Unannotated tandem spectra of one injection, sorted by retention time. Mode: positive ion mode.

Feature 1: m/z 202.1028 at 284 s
[
(90.055 57)
(142.159 100)
]

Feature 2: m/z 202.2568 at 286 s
[
(90.055 59)
(142.159 100)
]

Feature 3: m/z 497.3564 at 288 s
[
(224.162 36)
(236.162 17)
(296.184 100)
]

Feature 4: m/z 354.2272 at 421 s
[
(80.948 8)
(87.044 9)
(99.044 6)
(109.065 5)
(119.086 6)
(123.081 8)
(135.081 6)
(137.085 5)
(143.107 14)
(165.091 6)
(301.143 7)
(319.155 10)
(319.189 7)
(337.125 8)
(354.227 100)
]

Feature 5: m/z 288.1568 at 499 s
[
(85.101 10)
(88.076 44)
(106.086 100)
(270.279 3)
]

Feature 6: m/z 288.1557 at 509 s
[
(85.101 7)
(88.076 48)
(106.086 100)
(270.279 5)
]

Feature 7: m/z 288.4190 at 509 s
[
(85.101 7)
(88.076 48)
(106.086 100)
(270.279 5)
]

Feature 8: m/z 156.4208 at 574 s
[
(96.081 16)
(113.107 100)
(128.107 6)
]

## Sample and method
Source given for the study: Ocean Environmental Samples
MS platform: Q Exactive
Method: Q Exactive LC-MS
Project: 220420 PlumesBlooms EnvMetabOrbi
